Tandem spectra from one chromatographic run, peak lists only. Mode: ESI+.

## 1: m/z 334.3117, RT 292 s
```
m/z: 105.033 I: 13
m/z: 149.059 I: 74
m/z: 150.064 I: 15
m/z: 239.247 I: 13
m/z: 263.231 I: 13
m/z: 298.270 I: 19
m/z: 316.284 I: 100
m/z: 317.287 I: 38
m/z: 318.292 I: 15
m/z: 318.892 I: 10
```

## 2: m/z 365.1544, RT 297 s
```
m/z: 91.058 I: 52
m/z: 136.051 I: 57
m/z: 168.089 I: 62
m/z: 177.057 I: 57
m/z: 178.170 I: 50
m/z: 181.029 I: 50
m/z: 313.114 I: 55
m/z: 313.184 I: 52
m/z: 346.238 I: 72
m/z: 348.253 I: 100
```

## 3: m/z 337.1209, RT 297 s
```
m/z: 147.914 I: 64
m/z: 165.049 I: 45
m/z: 201.120 I: 50
m/z: 229.176 I: 48
m/z: 251.050 I: 45
m/z: 269.082 I: 45
m/z: 278.264 I: 50
m/z: 297.184 I: 50
m/z: 335.127 I: 77
m/z: 335.219 I: 100
```

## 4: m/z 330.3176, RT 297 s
```
m/z: 119.083 I: 15
m/z: 149.031 I: 21
m/z: 149.060 I: 78
m/z: 174.992 I: 19
m/z: 228.238 I: 13
m/z: 262.254 I: 13
m/z: 264.268 I: 16
m/z: 277.257 I: 12
m/z: 294.279 I: 100
m/z: 295.283 I: 35
```

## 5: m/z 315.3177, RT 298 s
```
m/z: 105.069 I: 16
m/z: 111.045 I: 16
m/z: 123.117 I: 14
m/z: 125.096 I: 14
m/z: 149.059 I: 100
m/z: 254.247 I: 74
m/z: 255.252 I: 40
m/z: 280.263 I: 91
m/z: 298.269 I: 52
m/z: 313.201 I: 14
```

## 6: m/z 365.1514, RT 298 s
```
m/z: 105.034 I: 49
m/z: 111.083 I: 56
m/z: 207.044 I: 56
m/z: 215.126 I: 53
m/z: 243.103 I: 100
m/z: 244.105 I: 49
m/z: 247.134 I: 51
m/z: 279.161 I: 44
m/z: 348.202 I: 51
m/z: 349.265 I: 33
```

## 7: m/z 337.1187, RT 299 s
```
m/z: 106.006 I: 72
m/z: 203.178 I: 72
m/z: 221.959 I: 66
m/z: 294.026 I: 79
m/z: 299.320 I: 66
m/z: 313.200 I: 52
m/z: 335.119 I: 72
m/z: 335.177 I: 76
m/z: 335.218 I: 100
m/z: 335.294 I: 76
```

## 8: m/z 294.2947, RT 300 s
```
m/z: 94.071 I: 68
m/z: 110.073 I: 63
m/z: 115.055 I: 58
m/z: 121.101 I: 58
m/z: 123.070 I: 68
m/z: 163.149 I: 61
m/z: 184.135 I: 63
m/z: 212.188 I: 61
m/z: 263.260 I: 100
m/z: 265.257 I: 61
```

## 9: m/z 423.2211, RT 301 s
```
m/z: 106.035 I: 63
m/z: 123.085 I: 53
m/z: 128.037 I: 68
m/z: 147.113 I: 66
m/z: 171.140 I: 100
m/z: 175.137 I: 74
m/z: 251.185 I: 58
m/z: 270.244 I: 55
m/z: 332.210 I: 63
m/z: 401.145 I: 58
```

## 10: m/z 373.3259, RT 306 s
```
m/z: 120.062 I: 9
m/z: 142.078 I: 10
m/z: 207.096 I: 8
m/z: 245.050 I: 9
m/z: 254.248 I: 100
m/z: 255.256 I: 26
m/z: 258.997 I: 8
m/z: 300.064 I: 8
m/z: 354.297 I: 9
m/z: 371.204 I: 9
```

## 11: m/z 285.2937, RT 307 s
```
m/z: 103.075 I: 56
m/z: 121.100 I: 42
m/z: 149.129 I: 38
m/z: 165.159 I: 41
m/z: 173.154 I: 34
m/z: 215.203 I: 53
m/z: 229.222 I: 38
m/z: 240.237 I: 40
m/z: 268.261 I: 100
m/z: 269.264 I: 49
```

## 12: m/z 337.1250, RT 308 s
```
m/z: 92.062 I: 66
m/z: 107.084 I: 55
m/z: 137.094 I: 53
m/z: 143.109 I: 55
m/z: 176.156 I: 53
m/z: 189.107 I: 61
m/z: 191.172 I: 63
m/z: 217.087 I: 53
m/z: 335.125 I: 97
m/z: 335.221 I: 100
```

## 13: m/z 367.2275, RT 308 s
```
m/z: 137.026 I: 8
m/z: 170.973 I: 6
m/z: 177.047 I: 6
m/z: 200.162 I: 6
m/z: 229.197 I: 6
m/z: 277.218 I: 6
m/z: 293.215 I: 6
m/z: 310.131 I: 7
m/z: 365.135 I: 100
m/z: 365.190 I: 7
```

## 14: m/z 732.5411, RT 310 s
```
m/z: 120.100 I: 3
m/z: 252.267 I: 4
m/z: 270.276 I: 3
m/z: 282.278 I: 6
m/z: 300.290 I: 5
m/z: 316.322 I: 19
m/z: 317.322 I: 7
m/z: 318.300 I: 100
m/z: 319.303 I: 17
m/z: 437.188 I: 5
```

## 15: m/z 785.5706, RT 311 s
```
m/z: 211.206 I: 3
m/z: 268.264 I: 100
m/z: 269.267 I: 16
m/z: 270.268 I: 2
m/z: 371.327 I: 90
m/z: 372.330 I: 28
m/z: 373.332 I: 4
```

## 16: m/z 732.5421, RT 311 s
```
m/z: 102.092 I: 5
m/z: 106.084 I: 4
m/z: 120.103 I: 4
m/z: 252.265 I: 7
m/z: 282.280 I: 7
m/z: 300.288 I: 8
m/z: 316.320 I: 65
m/z: 317.324 I: 18
m/z: 318.300 I: 100
m/z: 319.306 I: 35
```

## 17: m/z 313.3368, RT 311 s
```
m/z: 95.087 I: 21
m/z: 116.055 I: 20
m/z: 133.057 I: 23
m/z: 148.995 I: 21
m/z: 149.018 I: 21
m/z: 149.057 I: 76
m/z: 268.263 I: 100
m/z: 269.266 I: 25
m/z: 294.081 I: 21
m/z: 294.278 I: 48
```

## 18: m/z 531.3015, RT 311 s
```
m/z: 91.054 I: 6
m/z: 111.043 I: 5
m/z: 115.055 I: 6
m/z: 119.086 I: 100
m/z: 120.088 I: 10
m/z: 133.065 I: 14
m/z: 217.123 I: 6
m/z: 235.144 I: 9
m/z: 263.125 I: 13
m/z: 307.116 I: 7
```

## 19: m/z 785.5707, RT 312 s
```
m/z: 211.206 I: 3
m/z: 268.263 I: 92
m/z: 269.266 I: 17
m/z: 270.268 I: 4
m/z: 371.326 I: 100
m/z: 372.330 I: 30
m/z: 373.337 I: 3
m/z: 415.210 I: 2
m/z: 437.191 I: 3
```

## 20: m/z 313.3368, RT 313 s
```
m/z: 105.037 I: 62
m/z: 149.060 I: 100
m/z: 177.089 I: 36
m/z: 203.149 I: 36
m/z: 268.264 I: 86
m/z: 269.263 I: 41
m/z: 277.218 I: 55
m/z: 294.276 I: 52
m/z: 295.227 I: 39
m/z: 311.248 I: 59
```

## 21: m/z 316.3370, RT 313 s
```
m/z: 105.034 I: 26
m/z: 106.087 I: 46
m/z: 107.090 I: 22
m/z: 149.060 I: 100
m/z: 150.063 I: 25
m/z: 240.053 I: 21
m/z: 252.248 I: 22
m/z: 283.194 I: 22
m/z: 298.313 I: 29
m/z: 314.280 I: 37
```

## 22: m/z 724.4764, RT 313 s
```
m/z: 263.134 I: 9
m/z: 291.078 I: 8
m/z: 314.170 I: 8
m/z: 417.243 I: 8
m/z: 437.193 I: 100
m/z: 438.199 I: 28
m/z: 439.201 I: 11
m/z: 518.285 I: 8
m/z: 519.331 I: 9
m/z: 722.382 I: 12
```

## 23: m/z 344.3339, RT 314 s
```
m/z: 105.035 I: 11
m/z: 107.086 I: 8
m/z: 163.075 I: 60
m/z: 199.148 I: 6
m/z: 278.282 I: 8
m/z: 279.287 I: 12
m/z: 308.296 I: 100
m/z: 309.300 I: 14
m/z: 326.304 I: 22
m/z: 342.365 I: 9
```

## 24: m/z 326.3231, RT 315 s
```
m/z: 186.098 I: 15
m/z: 215.203 I: 16
m/z: 268.266 I: 32
m/z: 278.291 I: 11
m/z: 279.281 I: 10
m/z: 285.277 I: 59
m/z: 287.290 I: 16
m/z: 303.283 I: 23
m/z: 308.294 I: 100
m/z: 309.298 I: 33
```

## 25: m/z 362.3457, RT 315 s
```
m/z: 102.055 I: 17
m/z: 105.034 I: 40
m/z: 163.075 I: 100
m/z: 164.078 I: 28
m/z: 243.100 I: 22
m/z: 308.294 I: 22
m/z: 326.248 I: 20
m/z: 326.301 I: 29
m/z: 342.302 I: 25
m/z: 344.317 I: 22
```

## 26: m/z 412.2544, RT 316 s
```
m/z: 105.034 I: 24
m/z: 111.042 I: 6
m/z: 119.083 I: 8
m/z: 177.090 I: 100
m/z: 178.093 I: 22
m/z: 195.099 I: 6
m/z: 201.111 I: 14
m/z: 273.174 I: 13
m/z: 377.195 I: 9
m/z: 410.283 I: 6
```

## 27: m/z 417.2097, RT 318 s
```
m/z: 91.050 I: 7
m/z: 104.071 I: 8
m/z: 110.071 I: 10
m/z: 119.086 I: 100
m/z: 120.089 I: 16
m/z: 135.081 I: 39
m/z: 147.064 I: 6
m/z: 156.075 I: 11
m/z: 243.255 I: 7
m/z: 415.210 I: 19
```

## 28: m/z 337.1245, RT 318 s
```
m/z: 129.022 I: 66
m/z: 155.074 I: 59
m/z: 167.870 I: 66
m/z: 218.005 I: 72
m/z: 248.119 I: 62
m/z: 299.117 I: 62
m/z: 301.232 I: 59
m/z: 335.122 I: 91
m/z: 335.218 I: 100
```

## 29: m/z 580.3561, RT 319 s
```
m/z: 177.012 I: 7
m/z: 292.038 I: 7
m/z: 297.150 I: 7
m/z: 318.147 I: 8
m/z: 335.128 I: 15
m/z: 335.213 I: 28
m/z: 337.104 I: 100
m/z: 337.238 I: 13
m/z: 338.106 I: 23
m/z: 415.049 I: 7
```

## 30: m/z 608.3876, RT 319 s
```
m/z: 199.100 I: 7
m/z: 247.174 I: 7
m/z: 283.017 I: 6
m/z: 296.225 I: 8
m/z: 342.662 I: 7
m/z: 365.136 I: 100
m/z: 366.139 I: 38
m/z: 367.200 I: 6
m/z: 572.071 I: 7
m/z: 591.047 I: 7
```

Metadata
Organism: Homo sapiens
Instrument: maXis
Material: skin swab
Study: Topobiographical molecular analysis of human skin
